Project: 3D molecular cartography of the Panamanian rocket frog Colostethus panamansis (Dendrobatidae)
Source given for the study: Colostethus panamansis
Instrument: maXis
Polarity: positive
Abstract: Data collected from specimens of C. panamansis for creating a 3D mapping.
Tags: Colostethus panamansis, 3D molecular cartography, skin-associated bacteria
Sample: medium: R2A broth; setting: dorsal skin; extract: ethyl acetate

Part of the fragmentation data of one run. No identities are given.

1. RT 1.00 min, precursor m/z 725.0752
Dominant, >70%: 622.0258
Minor, 10-30%: 104.0692 / 623.0333
Trace, <10%: 540.0084 / 105.0725 / 168.0592 / 148.0323 / 541.0283 / 460.9099 / 602.0249

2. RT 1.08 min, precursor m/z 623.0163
Dominant, >70%: 540.0052
Major, 30-70%: 477.9875 / 558.0163
Minor, 10-30%: 475.9927 / 455.9876 / 393.9707 / 413.9776 / 541.0061 / 415.9728 / 331.9543

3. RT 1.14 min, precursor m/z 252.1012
Dominant, >70%: 216.0872
Major, 30-70%: 188.0910 / 170.0802 / 143.0570
Minor, 10-30%: 234.0953 / 112.0382 / 161.0678 / 152.0701 / 122.0593 / 98.0585

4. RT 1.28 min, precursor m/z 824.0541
Dominant, >70%: 203.0523
Major, 30-70%: 644.0081
Minor, 10-30%: 200.1358
Trace, <10%: 622.0261 / 657.9905 / 183.1101 / 185.0429 / 673.8585 / 500.8565 / 645.0223

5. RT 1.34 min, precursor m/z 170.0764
Dominant, >70%: 134.0598
Minor, 10-30%: 152.0705 / 135.0643
Trace, <10%: 124.0739 / 106.0663 / 123.0693 / 153.0706

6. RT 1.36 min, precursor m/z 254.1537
Dominant, >70%: 195.1125
Major, 30-70%: 167.1199
Minor, 10-30%: 194.1293 / 196.1160 / 98.0585
Trace, <10%: 197.1300 / 166.1324 / 154.0708 / 169.1382 / 182.9716

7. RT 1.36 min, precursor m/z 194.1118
Dominant, >70%: 135.0448
Major, 30-70%: 107.0503
Minor, 10-30%: 176.9755 / 138.9478 / 157.9769
Trace, <10%: 96.9397 / 131.9426 / 133.0772 / 155.9705 / 132.9640

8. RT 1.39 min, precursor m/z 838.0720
Dominant, >70%: 217.0689
Minor, 10-30%: 622.0347 / 219.0725
Trace, <10%: 199.0539 / 644.0109 / 806.0178 / 690.9003 / 218.0740 / 548.8680 / 542.0311

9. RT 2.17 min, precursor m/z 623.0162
Dominant, >70%: 540.0066
Major, 30-70%: 477.9893 / 558.0168
Minor, 10-30%: 393.9699 / 475.9922 / 455.9867 / 413.9761 / 415.9721 / 541.0089 / 331.9532

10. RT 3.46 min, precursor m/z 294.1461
Dominant, >70%: 230.1379
Major, 30-70%: 258.1355 / 276.1449 / 212.1294
Minor, 10-30%: 161.0701 / 248.1460 / 231.1440
Trace, <10%: 132.1020 / 140.1049 / 144.1001

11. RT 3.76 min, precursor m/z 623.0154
Dominant, >70%: 540.0059
Major, 30-70%: 558.0168 / 477.9886
Minor, 10-30%: 475.9923 / 455.9878 / 393.9711 / 415.9719 / 413.9779 / 541.0104
Trace, <10%: 331.9539

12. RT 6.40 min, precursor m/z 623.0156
Dominant, >70%: 540.0061
Major, 30-70%: 477.9880
Minor, 10-30%: 558.0157 / 475.9930 / 393.9701 / 455.9870 / 415.9717 / 413.9781 / 541.0118
Trace, <10%: 331.9560

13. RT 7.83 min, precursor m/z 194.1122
Dominant, >70%: 135.0429
Major, 30-70%: 107.0509
Minor, 10-30%: 171.0142 / 105.0708
Trace, <10%: 118.0370 / 118.9698 / 173.0224 / 108.0531 / 126.0659 / 133.0634

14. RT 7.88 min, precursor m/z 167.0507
Dominant, >70%: 151.0227 / 133.0132
Minor, 10-30%: 152.0249 / 167.0538 / 96.0872
Trace, <10%: 99.0204 / 110.9131 / 131.9715 / 132.9688 / 123.9617

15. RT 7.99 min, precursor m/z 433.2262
Dominant, >70%: 388.1793
Major, 30-70%: 387.1924 / 222.1519
Minor, 10-30%: 249.1562 / 103.1225 / 267.1686 / 165.0892 / 389.1837 / 372.1772 / 192.1062

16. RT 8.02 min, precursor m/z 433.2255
Dominant, >70%: 387.1923
Major, 30-70%: 388.1943
Minor, 10-30%: 222.1464 / 260.0966 / 249.1596 / 389.1786 / 221.1671
Trace, <10%: 183.0889 / 193.1300 / 251.1463

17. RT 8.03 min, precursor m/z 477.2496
Dominant, >70%: 432.2042
Major, 30-70%: 433.2078 / 294.1703
Minor, 10-30%: 237.1245 / 434.2084 / 415.1920 / 285.1418 / 414.1979 / 386.1980 / 110.0686

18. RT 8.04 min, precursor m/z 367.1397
Dominant, >70%: 188.0708
Major, 30-70%: 229.0963
Minor, 10-30%: 146.0607 / 144.0795 / 218.0646 / 189.0762 / 258.1140 / 332.1158 / 156.0768 / 230.0964

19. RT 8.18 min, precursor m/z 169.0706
Dominant, >70%: 151.0257
Major, 30-70%: 133.0142 / 142.0669 / 115.0535 / 116.0585
Minor, 10-30%: 98.1008 / 124.0034 / 121.9672 / 115.0041 / 135.0768

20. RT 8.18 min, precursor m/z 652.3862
Dominant, >70%: 244.1293
Minor, 10-30%: 169.1294 / 310.2152 / 185.1647 / 213.1596 / 440.2448 / 245.1346
Trace, <10%: 197.1296 / 409.2733 / 652.3899

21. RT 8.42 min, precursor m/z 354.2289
Dominant, >70%: 167.1548 / 98.0969
Major, 30-70%: 195.1488 / 168.1597
Minor, 10-30%: 257.1867 / 223.1434 / 241.1530 / 220.0251 / 335.0999 / 251.1140

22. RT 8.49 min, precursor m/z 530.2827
Dominant, >70%: 229.1548
Major, 30-70%: 155.0806
Minor, 10-30%: 127.0856
Trace, <10%: 230.1581 / 156.0804 / 120.0775 / 355.2111 / 376.2174 / 302.1453 / 375.0807

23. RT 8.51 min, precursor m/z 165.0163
Dominant, >70%: 149.0480 / 133.0135 / 151.0261
Major, 30-70%: 138.0449 / 134.0116 / 144.0079 / 149.9558 / 137.9943 / 112.9582 / 116.9365

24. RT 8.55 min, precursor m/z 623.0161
Dominant, >70%: 540.0054
Major, 30-70%: 477.9881 / 558.0163
Minor, 10-30%: 393.9717 / 455.9871 / 475.9942 / 413.9760 / 415.9713 / 331.9540 / 541.0066

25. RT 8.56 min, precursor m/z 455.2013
Dominant, >70%: 215.1377
Minor, 10-30%: 216.1391 / 241.0841
Trace, <10%: 167.0809 / 223.0636 / 338.1362 / 195.0779 / 292.1295 / 273.7404 / 238.0738

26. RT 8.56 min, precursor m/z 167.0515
Dominant, >70%: 151.0234
Major, 30-70%: 152.0228 / 133.0126 / 120.0817
Minor, 10-30%: 114.9992 / 116.0034 / 137.0195 / 135.0059 / 133.9527 / 153.0191

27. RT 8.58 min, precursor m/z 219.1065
Dominant, >70%: 120.0801
Minor, 10-30%: 103.0541 / 146.0962
Trace, <10%: 113.0336 / 118.0674 / 128.0589 / 121.0832 / 200.2043 / 104.0634 / 147.1019

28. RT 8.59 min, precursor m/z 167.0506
Dominant, >70%: 151.0246
Major, 30-70%: 152.0253 / 149.0428
Minor, 10-30%: 134.0163 / 133.0128 / 122.1193 / 146.0985 / 135.0059 / 150.0436 / 165.0077

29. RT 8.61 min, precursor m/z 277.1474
Dominant, >70%: 136.0753
Major, 30-70%: 107.0497
Minor, 10-30%: 204.1384 / 232.1320 / 119.0485 / 262.9330
Trace, <10%: 137.0790 / 249.1555 / 121.0646 / 108.0557

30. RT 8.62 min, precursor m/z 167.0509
Dominant, >70%: 151.0256
Major, 30-70%: 133.0145 / 152.0234
Minor, 10-30%: 153.0298 / 106.9615 / 151.0790 / 150.1106 / 104.9845

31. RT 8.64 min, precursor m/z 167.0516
Dominant, >70%: 151.0238
Minor, 10-30%: 152.0248 / 133.0149
Trace, <10%: 134.0129 / 131.9455 / 150.0431 / 149.0455 / 165.0514 / 123.0855

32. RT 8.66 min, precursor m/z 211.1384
Dominant, >70%: 154.0724
Major, 30-70%: 138.1286
Minor, 10-30%: 183.1468 / 114.0918 / 127.0872
Trace, <10%: 126.0784 / 153.0664 / 166.1265 / 194.1161 / 110.0581

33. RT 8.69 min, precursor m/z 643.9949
Dominant, >70%: 498.3573 / 458.1653 / 398.1921 / 436.7344 / 599.2621 / 420.1569 / 549.2286 / 393.0320 / 575.6868
Major, 30-70%: 568.3375

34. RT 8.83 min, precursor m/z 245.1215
Dominant, >70%: 154.0738
Major, 30-70%: 120.0809
Minor, 10-30%: 217.1311 / 153.0652 / 172.1118 / 155.0737
Trace, <10%: 103.0569 / 112.0264 / 98.0580 / 137.0746

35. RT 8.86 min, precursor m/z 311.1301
Dominant, >70%: 120.0804 / 136.0752
Major, 30-70%: 107.0479
Minor, 10-30%: 205.0963 / 238.1235 / 211.1467 / 113.0340 / 114.0390 / 137.0782 / 146.0616

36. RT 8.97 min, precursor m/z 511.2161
Dominant, >70%: 267.1106
Minor, 10-30%: 319.1006 / 268.1195
Trace, <10%: 335.0152 / 245.1259 / 301.0887 / 439.8354 / 303.0750 / 245.0422 / 241.0497

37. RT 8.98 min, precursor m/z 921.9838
Dominant, >70%: 301.0764 / 267.1090
Major, 30-70%: 854.3440 / 707.5345 / 840.3057 / 394.0454 / 680.0928 / 171.9451 / 882.9542 / 629.2223

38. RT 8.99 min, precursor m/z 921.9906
Dominant, >70%: 301.0661 / 622.0410
Major, 30-70%: 363.1618 / 198.0306 / 185.0397 / 644.0004 / 701.2347 / 364.1715 / 403.1104 / 591.5918

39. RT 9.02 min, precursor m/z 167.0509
Dominant, >70%: 151.0240
Major, 30-70%: 133.0118
Minor, 10-30%: 167.0540 / 149.0436 / 134.0148 / 152.0247 / 153.0200 / 115.0005
Trace, <10%: 120.0855 / 151.0001

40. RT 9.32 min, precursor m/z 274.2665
Dominant, >70%: 256.2617
Major, 30-70%: 106.0863 / 230.2467
Minor, 10-30%: 257.2651 / 102.0899 / 212.2383
Trace, <10%: 136.0546 / 211.1561 / 219.8643 / 212.0461

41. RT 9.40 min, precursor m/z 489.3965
Dominant, >70%: 444.3500
Minor, 10-30%: 445.3446
Trace, <10%: 369.2773 / 446.3304 / 185.0993 / 382.1244 / 471.1773 / 233.0368 / 176.1395 / 445.3864

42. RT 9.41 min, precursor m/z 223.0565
Dominant, >70%: 191.0021 / 207.0306
Major, 30-70%: 176.1071 / 209.0087 / 156.9876 / 169.0421 / 160.1119 / 118.0419 / 174.9100 / 165.0158

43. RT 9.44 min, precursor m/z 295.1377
Dominant, >70%: 120.0811
Minor, 10-30%: 121.0844 / 113.0344 / 222.1261
Trace, <10%: 130.0634 / 267.1462 / 133.0618 / 137.0473 / 168.1467 / 131.0743

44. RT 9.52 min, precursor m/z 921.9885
Dominant, >70%: 175.0336
Major, 30-70%: 644.0346 / 757.3766 / 103.1281 / 374.2067 / 808.9462 / 279.1196 / 349.2012 / 140.0658 / 268.1218

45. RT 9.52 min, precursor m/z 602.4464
Dominant, >70%: 251.1516
Minor, 10-30%: 585.4400 / 252.1526 / 401.0210 / 586.4243 / 149.1300 / 214.9492 / 216.1686 / 121.0579 / 542.3801

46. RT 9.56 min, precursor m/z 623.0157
Dominant, >70%: 540.0059
Major, 30-70%: 477.9865
Minor, 10-30%: 558.0154 / 475.9941 / 455.9858 / 393.9699 / 413.9768 / 331.9530 / 415.9715 / 541.0101

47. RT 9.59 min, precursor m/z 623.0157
Dominant, >70%: 540.0054
Major, 30-70%: 477.9874 / 558.0174
Minor, 10-30%: 475.9926 / 393.9702 / 455.9846 / 413.9764 / 415.9728 / 331.9534 / 541.0090

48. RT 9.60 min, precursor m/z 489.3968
Dominant, >70%: 444.3486
Minor, 10-30%: 445.3510
Trace, <10%: 209.1171 / 403.0058 / 239.0936 / 267.1189 / 447.3558 / 446.3436 / 229.1238 / 405.2317

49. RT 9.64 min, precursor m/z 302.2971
Dominant, >70%: 284.2953
Major, 30-70%: 106.0841
Minor, 10-30%: 240.2641 / 285.2935 / 171.0706 / 182.1191 / 225.0547 / 258.2748 / 126.0798 / 263.9042

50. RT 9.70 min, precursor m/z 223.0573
Dominant, >70%: 169.0329 / 207.0293
Major, 30-70%: 191.0003 / 209.0114 / 211.0056 / 98.9727 / 177.1392 / 191.9984 / 151.1264 / 136.0772

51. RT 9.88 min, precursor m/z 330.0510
Dominant, >70%: 136.0600
Minor, 10-30%: 137.0561
Trace, <10%: 233.1732 / 194.0159 / 279.1173 / 316.1668 / 252.8804 / 286.1725 / 230.1386 / 262.0973

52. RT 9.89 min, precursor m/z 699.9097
Dominant, >70%: 341.2061
Major, 30-70%: 212.1634 / 567.3710 / 454.2955 / 205.1176
Minor, 10-30%: 644.0130 / 184.1665 / 455.2973 / 569.3842 / 482.2920

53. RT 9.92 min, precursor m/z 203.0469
Dominant, >70%: 186.0488 / 185.0414
Trace, <10%: 187.0540 / 125.0051 / 109.0132 / 184.0332 / 142.0807 / 171.0245 / 186.0878 / 153.0781

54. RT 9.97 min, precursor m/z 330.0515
Dominant, >70%: 136.0617
Major, 30-70%: 223.0634
Minor, 10-30%: 312.3295 / 225.0392 / 283.0607
Trace, <10%: 295.2250 / 327.1776 / 121.1043 / 173.1351 / 207.0331

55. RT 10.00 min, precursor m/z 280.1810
Dominant, >70%: 220.8824 / 259.8470 / 95.0544 / 187.1104
Major, 30-70%: 177.1660 / 135.0792 / 223.1764 / 219.1254 / 233.1147 / 97.0731

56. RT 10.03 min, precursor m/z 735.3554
Dominant, >70%: 209.1178
Major, 30-70%: 210.1220
Minor, 10-30%: 135.0799 / 567.2912 / 133.0509 / 189.9574
Trace, <10%: 117.0698 / 733.4146 / 163.0699 / 148.0838

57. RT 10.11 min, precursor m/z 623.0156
Dominant, >70%: 540.0062
Major, 30-70%: 477.9903 / 558.0151
Minor, 10-30%: 475.9917 / 393.9716 / 455.9854 / 415.9743 / 541.0107 / 413.9776 / 331.9500

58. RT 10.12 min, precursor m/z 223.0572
Dominant, >70%: 209.0083
Major, 30-70%: 207.0311 / 191.0045
Minor, 10-30%: 169.0342 / 210.0152 / 155.9735 / 207.1365 / 152.0319 / 208.0366 / 145.0685

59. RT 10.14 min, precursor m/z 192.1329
Dominant, >70%: 119.0488
Minor, 10-30%: 120.0529
Trace, <10%: 109.0668 / 118.0690 / 107.0480 / 135.0436 / 121.0656 / 157.0823 / 100.0775

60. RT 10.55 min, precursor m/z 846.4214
Dominant, >70%: 437.1935 / 415.2105
Major, 30-70%: 119.0856 / 135.0804
Minor, 10-30%: 281.1370 / 416.2148
Trace, <10%: 282.1404 / 438.1982 / 136.0853 / 417.2142

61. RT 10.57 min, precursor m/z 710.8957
Dominant, >70%: 437.1906
Major, 30-70%: 438.1969 / 341.2082 / 205.1144
Minor, 10-30%: 454.2901 / 212.1615 / 213.1662 / 342.2111 / 439.1950 / 184.1679

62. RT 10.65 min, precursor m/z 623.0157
Dominant, >70%: 540.0067
Major, 30-70%: 477.9871 / 558.0130
Minor, 10-30%: 475.9943 / 455.9882 / 393.9703 / 413.9735 / 541.0093 / 331.9522 / 415.9701

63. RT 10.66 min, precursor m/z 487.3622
Dominant, >70%: 136.0619
Minor, 10-30%: 137.0570 / 335.2907 / 444.3492 / 137.0482 / 131.0378 / 352.3130
Trace, <10%: 307.2993 / 109.1008 / 232.0961

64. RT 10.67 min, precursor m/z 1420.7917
Dominant, >70%: 1294.8177
Major, 30-70%: 1293.7847 / 1295.7904 / 567.3652 / 119.1199 / 496.1722 / 901.5485 / 1048.6644 / 182.0888 / 213.1592

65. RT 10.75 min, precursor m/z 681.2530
Dominant, >70%: 591.2731
Major, 30-70%: 635.2612 / 592.2935 / 622.0262 / 122.0326 / 438.2011
Minor, 10-30%: 287.0352 / 543.2672 / 147.0072 / 437.1836

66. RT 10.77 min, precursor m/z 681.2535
Dominant, >70%: 591.2709
Major, 30-70%: 140.0655 / 225.1241 / 423.0640 / 220.9783 / 279.0510
Minor, 10-30%: 311.1454 / 352.0182 / 622.0181 / 236.1719

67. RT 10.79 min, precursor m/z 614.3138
Dominant, >70%: 311.2564
Minor, 10-30%: 530.2853 / 188.0936 / 512.2772 / 312.2617
Trace, <10%: 170.0793 / 220.0372 / 560.2996 / 140.0679 / 294.0676

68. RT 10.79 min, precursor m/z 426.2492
Dominant, >70%: 285.2418
Minor, 10-30%: 254.2470 / 286.2475
Trace, <10%: 112.0756 / 166.1051 / 111.0814 / 121.0396 / 179.0386 / 157.0089 / 255.2104

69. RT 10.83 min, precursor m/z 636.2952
Dominant, >70%: 431.2159
Minor, 10-30%: 290.0336 / 337.2324 / 413.2002 / 601.2969 / 308.0597
Trace, <10%: 475.2543 / 311.2602 / 95.0291 / 379.3330

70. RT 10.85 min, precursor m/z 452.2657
Dominant, >70%: 311.2588
Minor, 10-30%: 312.2632 / 280.2589 / 121.0986 / 109.0994 / 237.2168
Trace, <10%: 125.0962 / 107.0831 / 281.2615 / 135.1152

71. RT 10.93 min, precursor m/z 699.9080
Dominant, >70%: 341.2072
Major, 30-70%: 212.1651 / 454.2903 / 567.3724 / 342.2101
Minor, 10-30%: 205.1172 / 347.2191 / 369.2002 / 243.1362 / 480.2404

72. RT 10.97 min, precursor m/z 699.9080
Dominant, >70%: 341.2037
Major, 30-70%: 454.2970 / 212.1653 / 567.3801
Minor, 10-30%: 102.0556 / 455.2904 / 184.1669 / 342.2075 / 205.1153 / 695.4372

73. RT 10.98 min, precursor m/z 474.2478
Dominant, >70%: 431.2148
Major, 30-70%: 311.2567
Minor, 10-30%: 432.2165 / 195.0046 / 414.2087 / 413.2050 / 312.2621
Trace, <10%: 120.9657 / 121.1031 / 474.2538

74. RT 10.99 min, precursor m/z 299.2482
Dominant, >70%: 211.2026 / 95.0873
Major, 30-70%: 112.0861 / 221.0308 / 173.0984 / 255.1671 / 107.0828 / 239.0843 / 197.1272 / 283.2728

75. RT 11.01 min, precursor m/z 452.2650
Dominant, >70%: 311.2577
Minor, 10-30%: 312.2581 / 280.2592
Trace, <10%: 281.2689 / 121.1001 / 135.1188 / 237.2241 / 155.0116 / 123.1145 / 109.1002

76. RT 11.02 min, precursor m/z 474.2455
Dominant, >70%: 431.2156
Major, 30-70%: 311.2605
Minor, 10-30%: 432.2228 / 312.2613 / 413.2045 / 432.1817
Trace, <10%: 351.2534 / 109.1015 / 195.0018 / 115.0739

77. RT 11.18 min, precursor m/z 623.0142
Dominant, >70%: 540.0059
Major, 30-70%: 477.9868
Minor, 10-30%: 393.9709 / 475.9933 / 558.0147 / 455.9871 / 415.9720 / 541.0045 / 413.9751 / 331.9526

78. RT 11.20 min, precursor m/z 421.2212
Dominant, >70%: 321.1423
Major, 30-70%: 146.9804
Minor, 10-30%: 221.0574 / 376.2957 / 329.2990 / 419.2036 / 381.2851 / 419.3343 / 236.1648 / 223.0997

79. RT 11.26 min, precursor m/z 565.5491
Dominant, >70%: 310.3091 / 282.2805
Minor, 10-30%: 309.3244 / 283.2831 / 327.3370 / 311.3086 / 281.2939 / 299.3032
Trace, <10%: 328.3432 / 271.1125

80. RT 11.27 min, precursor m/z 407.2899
Dominant, >70%: 171.0139
Minor, 10-30%: 224.1258 / 405.2513 / 153.0005 / 155.0172 / 174.9724 / 166.0820
Trace, <10%: 365.1691 / 239.1904 / 187.0203

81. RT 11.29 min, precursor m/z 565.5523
Dominant, >70%: 282.2775 / 310.3094
Minor, 10-30%: 327.3400 / 309.3288 / 283.2827 / 311.3081 / 299.3056 / 281.2960
Trace, <10%: 223.0959 / 312.3160

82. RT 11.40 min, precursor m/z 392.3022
Dominant, >70%: 236.1603 / 159.1159 / 323.2515 / 107.0896
Major, 30-70%: 110.0719 / 390.2986 / 250.1751 / 264.1851 / 329.1940 / 135.0371

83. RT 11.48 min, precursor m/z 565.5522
Dominant, >70%: 310.3099 / 282.2792
Minor, 10-30%: 327.3362 / 283.2811 / 311.3170 / 299.3076 / 309.3243 / 281.2986
Trace, <10%: 308.2906 / 328.3433

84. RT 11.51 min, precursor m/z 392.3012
Dominant, >70%: 390.2976
Major, 30-70%: 227.1973 / 137.0600 / 223.0594
Minor, 10-30%: 123.0843 / 179.1832 / 223.0929 / 250.1759 / 348.2202 / 107.1033

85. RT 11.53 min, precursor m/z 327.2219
Dominant, >70%: 325.2144
Major, 30-70%: 327.2264
Trace, <10%: 266.1302 / 310.3041 / 186.1078 / 191.1436 / 279.2236 / 135.1087 / 119.0887 / 203.1009

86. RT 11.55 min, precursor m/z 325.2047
Dominant, >70%: 123.0406 / 280.1522 / 253.1386 / 179.1023 / 205.0893
Major, 30-70%: 137.0651 / 175.1433 / 181.0860 / 166.1213 / 167.0874

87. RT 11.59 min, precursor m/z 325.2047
Dominant, >70%: 122.0968 / 165.0928 / 310.3121 / 289.2120 / 183.0969 / 229.0302 / 229.1919 / 147.1158 / 243.2515
Major, 30-70%: 323.1387

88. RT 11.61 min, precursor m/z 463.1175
Dominant, >70%: 225.0412 / 299.0601
Major, 30-70%: 223.0633
Minor, 10-30%: 226.0405 / 227.0224 / 300.0648 / 355.0684 / 285.0089 / 281.0511 / 283.0294

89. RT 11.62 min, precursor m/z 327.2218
Dominant, >70%: 325.2134
Minor, 10-30%: 187.1179 / 109.1021 / 95.0470 / 283.3299 / 311.1914 / 233.1684 / 281.1625 / 283.1710 / 150.0960

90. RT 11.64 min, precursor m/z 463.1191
Dominant, >70%: 299.0619 / 225.0433
Major, 30-70%: 223.0617 / 227.0210 / 300.0623
Minor, 10-30%: 281.0524 / 285.0065 / 301.0622 / 226.0445 / 211.0284

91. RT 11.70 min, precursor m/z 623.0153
Dominant, >70%: 540.0062
Major, 30-70%: 558.0172
Minor, 10-30%: 477.9879 / 475.9980 / 393.9714 / 413.9749 / 331.9518 / 455.9903 / 541.0066
Trace, <10%: 351.9586

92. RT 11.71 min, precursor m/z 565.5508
Dominant, >70%: 310.3108 / 282.2767
Minor, 10-30%: 311.3151 / 283.2823 / 299.3048 / 327.3388 / 281.2940 / 309.3223
Trace, <10%: 308.2915 / 562.3990

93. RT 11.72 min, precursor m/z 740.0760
Dominant, >70%: 390.3007 / 242.1319 / 185.0775
Major, 30-70%: 737.5009 / 226.1744
Minor, 10-30%: 232.9954 / 141.0553 / 169.0872 / 391.3055 / 170.0900

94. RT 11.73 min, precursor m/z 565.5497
Dominant, >70%: 282.2782 / 310.3091
Minor, 10-30%: 311.3141 / 283.2816 / 309.3246 / 308.2982 / 562.4052 / 299.3085
Trace, <10%: 281.2943 / 327.3277

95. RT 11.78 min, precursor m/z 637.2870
Dominant, >70%: 581.2415
Major, 30-70%: 525.1806 / 337.0258 / 393.0832
Minor, 10-30%: 582.2495 / 526.1877
Trace, <10%: 469.1143 / 583.2523 / 147.1181 / 394.0898

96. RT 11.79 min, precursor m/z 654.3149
Dominant, >70%: 581.2426
Major, 30-70%: 637.3044
Minor, 10-30%: 393.0857 / 582.2476 / 638.3113 / 525.1754 / 337.0270
Trace, <10%: 394.0890 / 639.3166 / 583.2501

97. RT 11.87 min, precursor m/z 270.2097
Dominant, >70%: 225.1601
Major, 30-70%: 168.0994 / 207.1488 / 226.1561 / 270.2134
Minor, 10-30%: 167.1169 / 169.0844 / 208.1527 / 126.0926 / 230.1446

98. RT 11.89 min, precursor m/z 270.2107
Dominant, >70%: 225.1586
Major, 30-70%: 168.1015
Minor, 10-30%: 226.1615 / 207.1507 / 140.1079 / 98.0594 / 167.1147 / 169.0854
Trace, <10%: 208.1474 / 167.1564

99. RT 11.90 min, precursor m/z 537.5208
Dominant, >70%: 282.2792
Minor, 10-30%: 283.2810 / 281.2945 / 299.3031
Trace, <10%: 284.2825 / 254.2491 / 300.3086 / 461.2821

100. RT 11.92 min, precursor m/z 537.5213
Dominant, >70%: 282.2789
Minor, 10-30%: 299.3036 / 283.2800 / 281.2917
Trace, <10%: 300.3098 / 255.2446 / 254.2458 / 310.3119 / 285.0411 / 283.0317

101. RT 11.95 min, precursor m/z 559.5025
Dominant, >70%: 224.0658 / 301.0577 / 123.0422 / 300.0596 / 111.0839 / 204.1102 / 333.0623 / 347.2653 / 308.2908
Major, 30-70%: 95.0865

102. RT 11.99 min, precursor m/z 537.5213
Dominant, >70%: 282.2790
Minor, 10-30%: 283.2817 / 281.2943 / 299.3037
Trace, <10%: 310.3103 / 254.2439 / 355.0655 / 300.3096

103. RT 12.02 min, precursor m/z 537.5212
Dominant, >70%: 282.2786
Minor, 10-30%: 283.2816 / 299.3058 / 281.2950
Trace, <10%: 310.3101 / 254.2487 / 300.3107 / 285.0097 / 299.0616 / 225.0425

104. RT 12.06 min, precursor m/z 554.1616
Dominant, >70%: 223.0623 / 299.0618
Major, 30-70%: 285.0092 / 355.0710 / 225.0396 / 356.0681
Minor, 10-30%: 300.0599 / 296.2939 / 224.0637 / 357.0700

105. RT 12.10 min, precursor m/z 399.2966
Dominant, >70%: 397.2520 / 291.1651 / 336.2359
Major, 30-70%: 209.0728 / 169.1229 / 344.2221 / 189.0170 / 116.0235 / 309.1843 / 156.1404

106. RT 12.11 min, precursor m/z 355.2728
Dominant, >70%: 109.0661 / 308.1282 / 116.0572 / 95.0880 / 221.1102 / 227.1112 / 135.1232 / 353.2470 / 251.0327 / 207.2135

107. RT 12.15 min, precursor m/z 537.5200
Dominant, >70%: 282.2786
Minor, 10-30%: 283.2819 / 299.3046 / 281.2942
Trace, <10%: 310.3086 / 254.2474 / 300.3068

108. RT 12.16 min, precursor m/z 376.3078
Dominant, >70%: 374.3039
Trace, <10%: 151.1476 / 229.0209 / 167.1092 / 374.2482 / 159.0739 / 374.3913 / 105.0673 / 133.0556 / 343.2193

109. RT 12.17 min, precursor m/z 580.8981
Dominant, >70%: 299.3038 / 282.2776
Major, 30-70%: 537.5278 / 231.1376 / 538.5270 / 300.3080 / 281.2981
Minor, 10-30%: 296.2935 / 233.1718 / 283.2823

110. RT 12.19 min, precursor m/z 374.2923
Dominant, >70%: 294.2164 / 229.0167 / 134.0985 / 294.2877
Major, 30-70%: 271.8911 / 95.0862 / 359.2061 / 165.1650 / 229.9862 / 228.0184

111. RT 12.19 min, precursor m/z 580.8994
Dominant, >70%: 299.3073 / 282.2771 / 537.5370
Major, 30-70%: 281.2948
Minor, 10-30%: 538.5435 / 300.3137 / 578.3320 / 310.3113 / 579.3458 / 254.2519

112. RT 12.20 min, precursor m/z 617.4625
Dominant, >70%: 559.5178
Major, 30-70%: 560.5189
Minor, 10-30%: 615.5735
Trace, <10%: 374.2988 / 615.4751 / 561.5230 / 540.0103 / 269.9437 / 123.0387 / 447.2498

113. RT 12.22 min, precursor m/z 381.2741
Dominant, >70%: 336.2312
Major, 30-70%: 291.1701 / 234.1116
Minor, 10-30%: 279.1664 / 236.1239 / 237.1200 / 178.0846 / 337.2292 / 126.0909 / 263.1394

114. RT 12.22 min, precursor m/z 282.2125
Dominant, >70%: 134.0950
Minor, 10-30%: 210.1288 / 149.0183
Trace, <10%: 135.0988 / 280.2533 / 106.0655 / 224.1453 / 211.1434 / 212.1387 / 238.1078

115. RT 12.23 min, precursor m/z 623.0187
Dominant, >70%: 540.0069
Major, 30-70%: 477.9875
Minor, 10-30%: 475.9883 / 393.9704 / 455.9875 / 558.0197 / 331.9526 / 541.0092 / 395.9647 / 282.2761

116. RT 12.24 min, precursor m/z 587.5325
Dominant, >70%: 585.5276
Major, 30-70%: 133.0857
Minor, 10-30%: 267.1306 / 209.0782 / 311.1463 / 282.2818 / 371.2276 / 303.0777 / 305.0849 / 585.3163

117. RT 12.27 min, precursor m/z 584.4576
Dominant, >70%: 282.2795
Major, 30-70%: 299.3040
Minor, 10-30%: 537.5392 / 281.2951 / 133.0879 / 254.2520 / 582.3661 / 177.1132 / 300.3036 / 283.2823

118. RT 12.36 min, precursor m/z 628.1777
Dominant, >70%: 355.0700
Major, 30-70%: 299.0592 / 359.0245 / 285.0085 / 223.0662 / 225.0412
Minor, 10-30%: 356.0710 / 371.1023 / 429.0852 / 357.0648
